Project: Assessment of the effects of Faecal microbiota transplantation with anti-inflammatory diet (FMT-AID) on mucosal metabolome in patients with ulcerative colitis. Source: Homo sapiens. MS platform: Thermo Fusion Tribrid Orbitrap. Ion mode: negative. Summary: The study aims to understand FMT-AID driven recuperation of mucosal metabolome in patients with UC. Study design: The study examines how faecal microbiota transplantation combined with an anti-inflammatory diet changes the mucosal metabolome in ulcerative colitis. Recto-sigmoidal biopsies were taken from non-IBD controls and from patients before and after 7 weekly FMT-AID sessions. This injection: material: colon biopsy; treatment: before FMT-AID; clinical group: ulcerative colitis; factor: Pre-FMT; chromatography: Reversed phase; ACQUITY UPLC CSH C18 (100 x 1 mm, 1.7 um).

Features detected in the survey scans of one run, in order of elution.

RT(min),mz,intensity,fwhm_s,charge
0.79,523.0768,5.0e4,7,-
0.79,585.0776,4.5e4,7,-
0.79,334.9748,4.4e4,5,-
0.79,266.0885,4.1e4,7,-
0.79,303.0491,3.9e4,7,-
0.79,219.9466,3.0e4,7,-
0.82,462.9623,9.2e4,7,-
0.82,398.8863,8.2e4,5,-
0.82,233.0069,7.0e4,7,-
0.82,259.0307,6.5e4,26,-
0.82,342.0710,6.0e4,11,-
0.82,96.9800,5.2e4,9,-
0.82,537.0633,4.4e4,7,-
0.82,258.0387,4.3e4,9,-
0.82,103.0035,4.2e4,10,-
0.82,356.9879,3.4e4,11,-
0.82,191.0250,2.4e4,12,-
0.85,523.0581,9.5e4,5,-
0.85,196.9508,9.3e4,16,-
0.85,98.9737,9.3e4,25,-
0.85,353.0899,7.5e4,5,-
0.85,96.9713,7.3e4,16,-
0.85,365.0491,7.1e4,12,-
0.85,541.1355,6.3e4,7,-
0.85,500.1261,4.8e4,12,-
0.85,149.0454,4.6e4,10,-
0.85,294.9279,4.4e4,12,-
0.85,346.0727,4.0e4,16,-
0.85,194.9516,3.9e4,7,-
0.85,261.0019,2.9e4,9,-
0.85,527.1025,2.5e4,7,-
0.85,194.9770,2.4e4,11,-
0.85,431.0364,2.0e4,11,-
0.88,379.0285,8.3e4,11,-
0.88,549.0633,6.8e4,14,-
0.88,439.0496,6.8e4,12,-
0.88,421.0391,6.7e4,12,-
0.88,699.1166,5.7e4,7,-
0.88,386.9739,5.5e4,12,-
0.88,161.0626,5.2e4,11,-
0.88,245.0071,5.1e4,16,-
0.88,763.1928,3.4e4,12,-
0.88,353.0535,2.9e4,9,-
0.88,390.0810,2.9e4,18,-
0.88,518.1369,2.5e4,9,-
0.88,158.9253,2.4e4,12,-
0.88,333.8954,2.3e4,37,-
0.88,587.0195,2.2e4,11,-
0.88,538.1183,2.1e4,9,-
0.88,207.0683,1.6e4,21,-
0.91,132.9001,1.0e5,14,-
0.91,424.9660,9.9e4,12,-
0.91,137.8917,7.8e4,12,-
0.91,504.0527,7.3e4,11,-
0.91,617.0297,7.2e4,14,-
0.91,338.9890,6.8e4,19,-
0.91,391.0334,6.7e4,9,-
0.91,358.9479,6.4e4,30,-
0.91,459.0311,6.4e4,19,-
0.91,574.9356,6.1e4,16,-
0.91,426.0576,5.6e4,9,-
0.91,552.9535,5.6e4,12,-
0.91,173.0092,5.3e4,14,-
0.91,408.0470,5.2e4,9,-
0.91,254.9914,4.5e4,7,-
0.91,259.0293,4.5e4,30,-
0.91,310.9940,4.1e4,26,-
0.91,343.0203,4.1e4,14,-
0.91,261.8054,4.0e4,44,-
0.91,533.0681,3.9e4,14,-
0.91,258.9762,3.7e4,21,-
0.91,167.8367,3.6e4,21,-
0.91,357.0125,3.1e4,16,-
0.91,231.0277,3.0e4,25,-
0.91,560.0792,2.9e4,21,-
0.91,396.8876,2.7e4,19,-
0.91,268.9162,2.7e4,16,-
0.91,268.9833,2.6e4,16,-
0.91,194.9162,2.6e4,12,-
0.91,394.9547,2.3e4,18,-
0.91,639.0120,2.0e4,18,-
0.91,101.9336,2.0e4,18,-
0.91,308.9557,2.0e4,7,-
0.91,715.0071,1.9e4,9,-
0.91,510.8593,1.9e4,7,-
0.91,138.8899,1.8e4,23,-
0.91,116.9207,1.7e4,9,-
0.91,602.0300,1.7e4,7,-
0.91,268.0498,1.7e4,23,-
0.91,406.0671,1.7e4,9,-
0.91,666.1061,1.6e4,9,-
0.91,357.0163,1.4e4,9,-
0.91,176.9405,1.3e4,7,-
0.91,147.0335,1.2e4,9,-
0.93,294.9992,1.0e5,26,-
0.93,126.9801,8.7e4,35,-
0.93,110.9756,7.9e4,12,-
0.93,356.9923,7.6e4,12,-
0.93,402.0111,6.4e4,5,-
0.93,388.0653,6.1e4,11,-
